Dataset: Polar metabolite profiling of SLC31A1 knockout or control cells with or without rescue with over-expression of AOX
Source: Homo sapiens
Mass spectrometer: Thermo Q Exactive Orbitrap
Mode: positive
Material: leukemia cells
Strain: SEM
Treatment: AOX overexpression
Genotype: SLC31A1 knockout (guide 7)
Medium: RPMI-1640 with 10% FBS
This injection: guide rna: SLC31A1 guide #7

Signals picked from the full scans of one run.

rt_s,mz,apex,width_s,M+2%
29,171.149,8.6e5,19,-
41,171.149,8.6e5,11,-
91,904.586,2.9e6,9,27
91,790.554,2.0e6,9,40
91,627.530,7.9e5,9,22
91,838.550,6.8e5,9,-
91,902.570,6.7e5,10,-
91,836.535,6.6e5,9,-
91,788.538,5.3e5,10,-
91,762.521,5.2e5,7,34
92,750.533,1.1e6,13,-
92,902.389,6.8e5,9,17
92,538.520,5.9e5,9,-
92,680.473,5.5e5,12,12
92,674.280,5.3e5,10,-
92,654.329,5.2e5,7,-
92,663.451,4.6e5,12,-
94,768.545,3.6e6,18,24
94,391.283,3.1e6,13,-
94,724.523,2.0e6,15,17
94,752.550,1.9e6,34,19
94,766.530,1.8e6,13,-
94,474.008,1.2e6,12,14
94,149.023,8.9e5,21,-
94,794.561,7.3e5,15,-
94,700.566,5.8e5,13,-
94,858.592,5.8e5,13,-
94,684.196,4.9e5,10,53
94,748.517,4.5e5,9,-
94,740.518,4.4e5,15,-
95,834.596,3.9e6,15,-
95,399.249,1.2e6,13,-
95,780.545,9.0e5,13,-
95,312.325,6.0e5,10,-
95,860.607,5.8e5,15,-
95,856.576,4.7e5,12,-
97,786.593,2.7e7,18,-
97,732.549,2.1e7,15,19
97,393.285,1.9e7,12,3
97,758.561,1.4e7,15,-
97,810.594,1.3e7,16,-
97,808.579,9.6e6,15,-
97,376.258,9.5e6,10,3
97,782.562,7.8e6,15,-
97,784.577,7.1e6,16,-
97,434.311,4.3e6,9,-
97,836.606,3.2e6,16,-
97,832.581,3.1e6,12,-
97,806.564,2.8e6,13,-
97,768.582,2.6e6,15,-
97,794.599,2.5e6,16,-
97,730.534,2.5e6,13,-
97,163.075,2.4e6,13,-
97,796.614,2.4e6,24,-
97,772.577,2.0e6,15,-
97,744.550,1.9e6,16,-
97,756.545,1.4e6,13,-
97,838.620,1.4e6,15,-
97,747.605,1.3e6,31,-
97,87.399,1.3e6,7,-
97,704.518,1.2e6,15,-
97,792.583,1.2e6,13,-
97,766.566,1.1e6,15,-
97,81.394,1.0e6,15,-
97,716.554,9.7e5,15,-
97,718.533,9.5e5,16,-
97,343.152,9.2e5,10,-
97,772.613,8.1e5,33,-
97,360.179,7.2e5,13,-
97,796.577,6.7e5,16,-
97,84.284,6.7e5,15,-
97,442.036,6.6e5,9,-
97,776.575,6.6e5,10,63
97,87.511,6.3e5,16,-
97,90.066,5.8e5,13,-
97,820.616,5.6e5,18,-
97,822.631,4.7e5,16,-
97,89.842,4.7e5,13,-
97,81.505,4.4e5,15,-
98,760.576,3.7e7,22,12
98,788.608,1.1e7,49,12
98,149.060,9.7e6,12,-
98,332.148,3.6e6,12,3
98,315.122,3.6e6,12,-
98,706.532,3.4e6,18,12
98,718.569,2.7e6,19,19
98,746.565,2.6e6,27,13
98,84.508,1.8e6,18,-
98,311.185,1.6e6,12,-
98,744.586,1.4e6,19,-
98,774.592,1.2e6,30,7
98,84.620,8.3e5,24,-
98,352.159,8.1e5,9,-
98,118.065,5.4e5,13,-
98,692.552,5.1e5,24,-
99,800.609,5.7e5,22,-
99,171.138,5.2e5,25,-
101,746.602,2.7e6,31,-
101,701.552,1.2e6,13,-
101,87.399,1.2e6,15,-
